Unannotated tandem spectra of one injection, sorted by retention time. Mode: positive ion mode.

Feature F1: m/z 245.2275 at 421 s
[245.2273,100] [161.1331,88] [133.1018,74] [121.1018,65] [95.0863,62] [81.0707,55] [147.1174,53] [175.1488,49] [93.0707,46] [107.0863,42] [119.0862,40] [163.1488,40] [67.0551,34] [149.1331,32] [91.0550,31] [109.1019,29] [135.1174,28] [69.0708,26] [79.0551,26] [105.0706,23] [189.1648,17] [123.1174,16]

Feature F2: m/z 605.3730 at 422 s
[95.0864,100] [81.0708,96] [253.1239,87] [69.0709,86] [107.0863,70] [133.1019,64] [93.0708,60] [251.1445,56] [119.0865,56] [121.1019,56] [109.1021,53] [279.1382,51] [83.0865,51] [211.1125,49] [55.0553,49] [159.1174,48] [237.1283,47] [157.1021,47] [249.1288,45] [145.1019,43] [265.1229,43] [161.0966,43]

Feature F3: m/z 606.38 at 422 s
[95.0864,100] [69.0709,91] [81.0708,90] [547.2366,73] [121.1020,71] [93.0707,68] [107.0863,65] [253.1237,65] [133.1020,63] [69.0345,63] [119.0861,62] [83.0864,61] [55.0552,58] [145.1019,56] [211.1128,55] [109.1019,54] [67.0553,52] [161.0972,52] [251.1452,51] [105.0707,51] [97.1021,50] [249.1285,49]

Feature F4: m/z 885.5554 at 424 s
[547.2359,100] [548.2390,21] [607.2569,18] [519.2413,13] [579.2624,13] [606.2490,8]

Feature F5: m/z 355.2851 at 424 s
[355.2827,100] [95.0861,36] [81.0705,35] [109.1016,25] [67.0549,23] [83.0861,19] [121.1014,19] [123.1171,17] [69.0705,16] [107.0861,14] [93.0705,14] [133.1013,14] [147.1170,13] [97.1014,12] [135.1170,12] [119.0858,12] [149.1327,11] [245.2275,10] [175.1474,9] [79.0549,9] [161.1328,9] [137.1328,7]

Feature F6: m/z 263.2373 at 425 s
[81.0705,100] [95.0861,99] [67.0550,71] [109.1017,61] [123.1172,25] [121.1016,25] [93.0705,24] [69.0706,23] [133.1015,22] [83.0862,22] [263.2371,22] [245.2272,20] [107.0861,19] [147.1170,18] [119.0860,16] [57.0707,16] [161.1327,15] [79.0549,14] [135.1174,13] [91.0547,13] [175.1486,12] [137.1327,12]

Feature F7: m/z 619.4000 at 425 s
[185.0965,100] [147.1171,90] [203.1799,79] [227.1071,77] [95.0861,59] [109.1017,57] [107.0861,56] [133.1013,55] [121.1016,47] [81.0705,45] [119.0860,44] [145.1013,43] [135.1172,36] [93.0705,36] [159.1171,32] [69.0707,31] [105.0704,31] [157.1016,30] [201.1637,29] [161.1328,29] [199.1117,28] [171.1172,27]

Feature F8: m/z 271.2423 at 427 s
[271.2419,100] [95.0860,50] [109.1014,48] [121.1013,44] [135.1169,43] [81.0704,38] [107.0858,38] [215.1794,35] [161.1324,33] [175.1483,29] [123.1170,29] [149.1325,28] [201.1638,26] [163.1482,25] [119.0858,22] [187.1482,21] [147.1169,19] [93.0703,18] [133.1013,17] [105.0702,17] [189.1640,15] [159.1165,13]

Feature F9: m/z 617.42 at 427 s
[145.1012,100] [107.0858,97] [121.1014,94] [147.1167,92] [133.1011,88] [159.1170,86] [617.4228,84] [95.0860,83] [109.1014,82] [119.0857,82] [157.1015,76] [197.1330,75] [131.0857,67] [185.1322,62] [81.0704,61] [171.1170,57] [199.1481,57] [135.1169,54] [93.0703,54] [239.1790,54] [265.1945,52] [161.1322,52]

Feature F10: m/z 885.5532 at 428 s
[547.2349,100] [548.2381,22] [607.2553,19] [519.2409,13] [579.2612,12] [606.2481,8] [473.1972,4]

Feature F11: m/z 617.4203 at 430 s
[147.1167,100] [133.1012,94] [107.0858,92] [145.1012,91] [121.1013,88] [159.1167,86] [95.0858,83] [617.4197,81] [109.1013,76] [119.0857,74] [367.2261,70] [265.1949,61] [81.0704,61] [185.1322,61] [171.1165,61] [135.1167,57] [355.2266,54] [157.1010,53] [131.0856,52] [199.1477,52] [97.0650,50] [183.1170,49]

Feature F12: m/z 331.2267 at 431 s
[107.0858,100] [81.0703,61] [95.0859,46] [271.2052,46] [93.0702,44] [121.1013,41] [163.1480,39] [109.1014,38] [123.1169,35] [253.1948,33] [169.0859,32] [137.0595,26] [121.0649,20] [147.1167,20] [149.0962,19] [135.1167,19] [135.0803,19] [119.0856,19] [161.0959,18] [133.1010,15] [215.1429,14] [161.1325,13]

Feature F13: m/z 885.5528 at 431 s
[547.2341,100] [548.2374,24] [607.2545,19] [519.2401,14] [579.2604,13] [606.2477,8] [473.1955,5]

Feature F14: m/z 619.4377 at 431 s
[619.4387,100] [95.0859,37] [121.1013,34] [133.1012,34] [147.1168,34] [107.0858,33] [109.1015,33] [145.1011,29] [119.0856,27] [93.0702,26] [159.1165,25] [97.0652,23] [81.0704,21] [149.1326,21] [135.1167,21] [161.1322,20] [199.1481,20] [173.1326,19] [185.1323,18] [157.1011,18] [105.0702,17] [131.0854,17]

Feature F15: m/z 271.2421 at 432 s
[271.2418,100] [95.0859,60] [109.1014,54] [135.1169,41] [121.1013,41] [81.0704,40] [107.0858,38] [215.1793,35] [149.1325,35] [161.1325,33] [175.1482,31] [201.1637,28] [123.1170,27] [147.1168,27] [163.1481,26] [187.1480,23] [119.0856,22] [133.1011,21] [93.0703,19] [189.1636,19] [105.0703,18] [159.1169,16]

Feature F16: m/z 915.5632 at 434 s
[577.2446,100] [609.2701,58] [549.2499,53] [608.2628,35] [637.2653,33] [578.2479,21] [535.2335,17] [475.2128,17] [610.2746,11] [548.2396,9] [476.2183,9] [550.2542,8] [638.2690,8] [607.2565,7] [69.0705,4] [531.2390,4] [477.2277,4]

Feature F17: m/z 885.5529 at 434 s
[547.2342,100] [548.2374,21] [607.2548,16] [519.2404,13] [579.2606,12] [606.2468,8] [473.1956,5]

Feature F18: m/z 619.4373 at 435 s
[619.4382,100] [147.1168,67] [133.1012,66] [95.0859,55] [145.1012,53] [121.1015,53] [107.0858,52] [159.1171,46] [119.0857,44] [109.1015,44] [81.0704,40] [185.1328,40] [241.1949,40] [213.1637,36] [131.0857,35] [173.1326,34] [157.1012,33] [135.1169,33] [171.1167,32] [93.0704,32] [161.1325,32] [105.0703,31]

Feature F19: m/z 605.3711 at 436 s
[95.0860,100] [133.1014,72] [107.0859,68] [81.0705,65] [253.1226,63] [69.0705,58] [119.0859,54] [109.1015,53] [147.1169,51] [121.1013,50] [159.1170,49] [93.0704,48] [145.1011,42] [67.0548,41] [161.1328,37] [135.1167,35] [157.1014,35] [131.0856,33] [83.0860,30] [97.1018,30] [211.1121,30] [105.0703,30]

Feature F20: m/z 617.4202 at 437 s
[617.4196,100] [147.1169,18] [107.0858,18] [121.1013,16] [109.1014,14] [599.4124,13] [145.1013,13] [95.0860,12] [133.1013,12] [367.2269,11] [203.1793,11] [81.0704,9] [119.0858,9] [93.0702,9] [159.1169,9] [64.0699,8] [135.1170,8] [131.0858,8] [241.1950,8] [161.1320,7] [149.1326,7] [157.1010,7]

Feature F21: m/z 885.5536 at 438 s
[547.2349,100] [548.2383,23] [607.2557,18] [519.2405,14] [579.2612,13] [606.2481,8] [473.1973,5] [475.2127,4] [69.0706,4]

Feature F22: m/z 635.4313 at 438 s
[617.4193,100] [599.4088,25] [618.4227,23] [616.4076,22] [145.1012,13] [133.1011,12] [147.1166,12] [121.1013,11] [95.0859,9] [131.0856,9] [119.0856,8] [159.1170,7] [109.1013,7] [107.0858,7] [171.1167,7] [239.1793,6] [581.3965,6] [185.1326,6] [257.1900,6] [157.1011,5] [241.1948,5] [105.0701,5]

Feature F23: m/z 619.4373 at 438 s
[619.4354,100] [269.2260,37] [107.0858,36] [133.1011,36] [95.0859,35] [121.1012,28] [175.1480,25] [147.1168,25] [63.9054,24] [119.0858,23] [109.1016,23] [145.1008,20] [149.1327,20] [135.1169,19] [81.0703,18] [159.1167,16] [185.1323,15] [93.0703,15] [161.1323,15] [199.1480,15] [241.1950,15] [105.0700,15]

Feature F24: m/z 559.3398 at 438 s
[341.1722,100] [559.3391,34] [342.1758,11]

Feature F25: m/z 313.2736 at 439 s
[57.0706,100] [71.0861,78] [85.1017,45] [95.0859,36] [57.0342,29] [81.0704,26] [83.0860,19] [109.1015,18] [69.0705,16] [67.0548,14] [97.1016,13] [313.2739,11] [55.0550,10] [63.9507,8] [123.1170,7] [89.0603,6] [103.0757,4]

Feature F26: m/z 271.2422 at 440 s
[271.2421,100] [95.0860,56] [109.1015,54] [121.1014,47] [135.1169,44] [215.1796,39] [107.0859,38] [81.0704,37] [149.1326,33] [161.1325,31] [163.1482,29] [123.1171,29] [175.1483,29] [201.1639,28] [147.1168,23] [119.0858,23] [93.0703,22] [187.1482,21] [133.1012,19] [105.0702,17] [189.1638,16] [177.1640,12]

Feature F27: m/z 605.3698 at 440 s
[95.0860,100] [133.1013,88] [107.0859,86] [81.0705,72] [69.0705,66] [109.1014,65] [145.1013,64] [121.1015,62] [119.0857,56] [105.0704,49] [93.0702,49] [159.1171,46] [83.0861,46] [147.1169,44] [157.1014,43] [161.0959,42] [135.1169,41] [173.0963,39] [175.1120,38] [131.0858,38] [97.1016,38] [67.0549,34]

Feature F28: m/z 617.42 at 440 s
[617.4191,100] [356.2302,85] [121.1013,78] [147.1170,77] [119.0859,75] [282.1937,73] [107.0859,72] [213.1637,71] [133.1012,70] [171.1168,63] [95.0860,62] [281.1902,62] [145.1012,59] [355.2262,59] [183.1168,56] [159.1172,55] [157.1012,54] [109.1016,51] [239.1794,46] [93.0704,45] [161.0962,44] [214.1676,44]

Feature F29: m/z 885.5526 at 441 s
[547.2346,100] [548.2379,21] [607.2557,18] [519.2405,13] [579.2609,12] [606.2480,7] [608.2585,4]

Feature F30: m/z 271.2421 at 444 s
[271.2423,100] [109.1016,52] [95.0861,51] [81.0705,41] [135.1171,41] [123.1172,39] [107.0859,39] [121.1015,38] [215.1797,35] [149.1326,29] [189.1640,29] [175.1484,29] [161.1328,28] [201.1638,25] [163.1483,24] [119.0858,24] [147.1170,21] [93.0704,21] [187.1483,21] [105.0702,18] [133.1014,17] [69.0705,15]

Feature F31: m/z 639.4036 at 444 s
[339.1935,100] [639.3978,11] [337.1779,11] [340.1967,10]

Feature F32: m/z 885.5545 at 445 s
[547.2354,100] [548.2386,21] [607.2560,17] [519.2413,13] [579.2618,12] [606.2484,7] [473.1973,4]

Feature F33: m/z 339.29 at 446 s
[69.0709,100] [83.0865,81] [95.0865,60] [81.0709,54] [55.0553,49] [97.1021,49] [57.0345,41] [67.0553,40] [57.0709,39] [109.1021,31] [121.1020,30] [93.0708,24] [135.1176,23] [71.0866,21] [107.0865,19] [191.0020,18] [79.0552,13] [111.1177,13] [97.0657,12] [85.1023,11] [149.1332,11] [123.1176,10]

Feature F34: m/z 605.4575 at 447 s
[133.1013,100] [147.1168,78] [159.1169,49] [215.1793,47] [97.0652,46] [109.1015,45] [199.1481,44] [107.0859,42] [173.1326,38] [81.0704,37] [121.1014,36] [145.1012,36] [171.1169,34] [95.0860,34] [213.1640,34] [185.1328,32] [119.0857,30] [105.0702,29] [157.1012,27] [161.1325,27] [131.0856,24] [279.2104,22]

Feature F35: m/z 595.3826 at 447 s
[339.2143,100] [279.1566,79] [211.1306,57] [467.2983,28] [151.0731,24] [407.2407,21] [340.2179,9] [595.3790,6] [280.1588,4] [95.0860,4]

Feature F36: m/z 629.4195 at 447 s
[341.1730,100] [629.4192,75] [342.1765,11]

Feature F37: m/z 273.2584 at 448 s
[95.0859,100] [109.1014,87] [81.0704,83] [149.1324,82] [107.0858,63] [163.1481,63] [135.1167,57] [121.1013,51] [123.1169,44] [69.0705,40] [93.0702,35] [273.2569,33] [177.1635,26] [137.1322,23] [147.1166,22] [105.0701,22] [203.1792,21] [119.0856,21] [189.1638,21] [161.1326,20] [217.1949,20] [83.0859,20]

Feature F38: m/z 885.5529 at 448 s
[547.2352,100] [548.2384,22] [607.2559,17] [519.2410,14] [579.2616,12] [606.2485,8] [473.1968,4] [475.2116,4]

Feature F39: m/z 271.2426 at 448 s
[271.2424,100] [105.0704,94] [95.0861,74] [81.0706,63] [137.1327,62] [109.1016,48] [215.1799,43] [119.0859,41] [107.0860,38] [135.1171,38] [69.0706,37] [121.1015,36] [123.1172,32] [133.1015,32] [149.1327,31] [201.1642,29] [161.1328,28] [125.1329,28] [175.1486,27] [147.1171,26] [93.0704,26] [187.1484,22]

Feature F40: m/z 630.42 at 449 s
[341.1727,100] [630.4219,45] [342.1762,30]

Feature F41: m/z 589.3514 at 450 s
[341.1729,100] [589.3507,80] [342.1763,33] [199.1119,7] [241.1234,6] [83.0862,4]

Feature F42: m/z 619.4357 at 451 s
[619.4379,100] [147.1172,49] [133.1016,33] [95.0862,31] [107.0860,30] [145.1017,27] [159.1174,26] [265.1959,25] [109.1017,25] [121.1017,23] [119.0860,22] [81.0705,21] [131.0860,18] [105.0705,18] [157.1016,17] [171.1172,16] [385.2387,16] [93.0706,16] [201.1646,15] [123.1173,15] [135.1172,15] [215.1800,15]

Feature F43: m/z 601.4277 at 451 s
[147.1168,100] [265.1950,95] [145.1012,61] [133.1013,60] [157.1012,54] [201.1637,49] [119.0857,47] [159.1169,46] [95.0859,46] [107.0858,45] [109.1014,44] [123.1170,43] [121.1014,42] [131.0855,39] [357.2424,38] [105.0701,35] [197.1325,34] [171.1168,33] [183.1165,29] [385.2367,28] [81.0703,27] [135.1167,27]

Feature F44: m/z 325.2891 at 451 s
[95.0859,100] [325.2891,72] [187.1481,58] [109.1014,57] [81.0704,46] [121.1013,44] [201.1638,42] [123.1169,42] [119.0857,38] [161.1324,37] [107.0858,37] [175.1480,36] [173.1324,34] [133.1012,34] [69.0704,30] [159.1169,27] [135.1169,27] [229.1951,25] [189.1638,25] [215.1793,25] [147.1166,25] [145.1010,24]

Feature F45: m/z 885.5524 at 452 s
[547.2342,100] [548.2376,21] [607.2546,17] [519.2401,14] [579.2601,12] [606.2475,8] [473.1965,5] [608.2588,4]

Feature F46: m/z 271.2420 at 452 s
[271.2421,100] [215.1795,39] [201.1640,32] [95.0860,32] [109.1015,30] [81.0704,28] [107.0859,25] [121.1014,24] [123.1171,24] [175.1483,20] [119.0858,20] [161.1328,19] [135.1169,19] [149.1325,19] [187.1484,18] [189.1640,18] [159.1171,18] [147.1169,15] [105.0703,15] [93.0704,15] [145.1015,14] [173.1329,14]

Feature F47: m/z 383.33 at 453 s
[95.0862,100] [163.1485,71] [121.1016,61] [109.1017,57] [107.0861,56] [81.0706,48] [135.1171,48] [149.1328,47] [191.1798,45] [161.1328,33] [147.1171,32] [133.1014,31] [93.0705,31] [119.0860,30] [175.1485,29] [123.1173,29] [203.1800,29] [189.1642,25] [69.0706,24] [105.0704,24] [383.3325,20] [217.1952,19]

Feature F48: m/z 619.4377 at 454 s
[619.4393,100] [147.1174,43] [133.1017,34] [121.1019,30] [95.0863,29] [107.0862,29] [131.0860,27] [119.0863,26] [109.1019,24] [283.2066,24] [81.0707,24] [145.1019,24] [159.1176,22] [171.1175,20] [267.2127,19] [93.0707,18] [185.1329,18] [241.1964,17] [203.1799,17] [161.1331,16] [199.1493,16] [157.1020,16]

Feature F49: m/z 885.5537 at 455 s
[547.2339,100] [548.2374,21] [607.2546,18] [519.2400,13] [579.2599,13] [606.2466,7] [473.1961,4] [475.2115,4]

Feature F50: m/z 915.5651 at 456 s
[577.2469,100] [609.2725,61] [549.2520,48] [637.2680,34] [608.2647,32] [578.2497,23] [475.2144,17] [535.2363,15] [610.2772,11] [550.2556,10] [548.2432,10] [476.2198,9] [638.2708,7] [607.2582,6] [477.2270,5] [536.2427,5]

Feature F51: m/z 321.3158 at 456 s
[69.0706,100] [83.0862,89] [95.0861,82] [97.1017,74] [81.0705,71] [109.1016,56] [57.0707,50] [55.0550,41] [67.0549,39] [121.1016,37] [111.1172,33] [71.0862,28] [135.1171,27] [123.1172,25] [107.0860,24] [93.0704,18] [85.1018,17] [149.1328,16] [303.3049,12] [79.0549,11] [321.3157,11] [64.0017,10]

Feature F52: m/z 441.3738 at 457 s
[95.0860,100] [81.0705,65] [109.1016,63] [137.1325,52] [121.1014,44] [135.1170,38] [107.0859,37] [123.1171,35] [133.1015,34] [147.1170,30] [149.1324,29] [161.1326,29] [119.0858,28] [63.9540,24] [69.0706,24] [189.1638,23] [159.1171,20] [93.0705,20] [83.0861,20] [175.1482,18] [219.1743,18] [203.1797,17]

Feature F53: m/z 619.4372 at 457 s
[619.4370,100] [147.1170,38] [133.1014,36] [145.1015,34] [107.0859,34] [95.0861,32] [121.1015,30] [109.1017,29] [119.0858,27] [131.0857,26] [93.0704,24] [81.0704,23] [173.1328,21] [159.1171,21] [185.1326,20] [157.1016,19] [197.1326,18] [199.1485,18] [313.2162,17] [161.1329,17] [267.2121,16] [243.2105,16]

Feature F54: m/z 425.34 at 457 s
[219.1746,100] [95.0860,85] [177.1640,64] [109.1016,64] [121.1014,58] [191.1796,51] [135.1170,48] [149.1325,46] [107.0859,42] [81.0705,42] [123.1171,38] [119.0859,34] [133.1013,33] [147.1170,33] [161.1326,32] [175.1482,27] [69.0705,25] [203.1799,25] [137.1326,24] [189.1639,21] [163.1480,21] [201.1638,18]

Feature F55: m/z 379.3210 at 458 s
[81.0704,100] [95.0860,97] [121.1014,86] [69.0705,78] [93.0703,72] [67.0549,68] [83.0860,67] [97.1016,53] [109.1015,52] [107.0859,51] [135.1169,48] [79.0548,39] [55.0550,36] [57.0706,29] [133.1013,24] [97.0651,23] [119.0857,20] [149.1326,19] [111.1170,19] [123.1170,18] [91.0547,17] [147.1170,17]

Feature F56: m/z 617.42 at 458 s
[617.4204,100] [145.1013,23] [147.1169,22] [121.1014,21] [95.0860,20] [107.0858,19] [133.1014,19] [159.1170,18] [109.1016,18] [119.0858,17] [131.0858,15] [81.0705,14] [173.1328,12] [185.1325,11] [93.0704,11] [135.1172,11] [197.1325,11] [105.0702,11] [171.1169,10] [157.1012,10] [199.1479,10] [161.1324,10]

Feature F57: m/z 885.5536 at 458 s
[547.2338,100] [548.2369,20] [607.2544,18] [519.2399,13] [579.2601,12] [606.2466,7] [69.0704,4] [608.2571,4]

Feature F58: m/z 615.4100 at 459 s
[615.4044,100] [121.1014,14] [145.1013,12] [107.0860,11] [159.1168,11] [255.1743,11] [147.1169,10] [109.1016,10] [95.0859,10] [133.1013,10] [119.0856,9] [81.0704,8] [157.1014,8] [171.1169,8] [183.1167,7] [163.1118,7] [89.0603,7] [131.0855,7] [185.1324,7] [93.0704,6] [189.1635,6] [199.1482,6]

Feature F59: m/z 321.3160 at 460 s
[69.0706,100] [83.0862,85] [95.0861,83] [81.0705,73] [97.1017,71] [109.1016,49] [57.0707,45] [55.0551,39] [67.0550,37] [121.1015,32] [135.1170,30] [111.1172,29] [71.0863,27] [123.1172,23] [93.0704,21] [107.0861,21] [149.1326,20] [85.1018,14] [321.3158,10] [303.3052,10] [97.0653,9] [79.0549,9]

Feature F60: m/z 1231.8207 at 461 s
[627.4048,100] [341.1738,38] [628.4083,19]

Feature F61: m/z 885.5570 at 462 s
[547.2347,100] [548.2376,23] [607.2553,19] [519.2402,14] [579.2610,13] [606.2479,8] [608.2591,4] [475.2126,4] [473.1963,4]

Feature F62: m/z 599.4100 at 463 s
[147.1168,100] [95.0860,90] [121.1012,89] [133.1012,85] [145.1010,84] [119.0858,78] [107.0859,76] [599.4096,74] [109.1016,73] [159.1168,65] [81.0702,63] [171.1169,58] [157.1009,57] [185.1328,54] [93.0703,50] [131.0854,50] [135.1167,50] [315.1958,49] [105.0703,47] [269.1898,45] [161.1324,44] [213.1629,44]

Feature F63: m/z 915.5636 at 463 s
[577.2449,100] [609.2704,61] [549.2503,50] [637.2656,35] [608.2631,32] [578.2479,22] [475.2127,16] [535.2335,16] [610.2740,12] [550.2534,11] [476.2190,10] [548.2416,9] [638.2706,7] [607.2566,7] [477.2249,4] [536.2393,4]

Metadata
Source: Euphorbiaceae
Acquired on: Q-Exactive Plus
Preparation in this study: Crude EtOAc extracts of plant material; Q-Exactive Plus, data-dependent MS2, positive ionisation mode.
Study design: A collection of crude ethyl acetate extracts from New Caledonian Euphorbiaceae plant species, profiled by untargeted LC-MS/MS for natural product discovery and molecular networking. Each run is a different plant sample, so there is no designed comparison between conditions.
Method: Q-Exactive Plus, ddMS2, positive mode
Extract: ethyl acetate
Setting: New Caledonia
Material: plant crude extract
Title: New Caledonian Euphorbiaceae part1
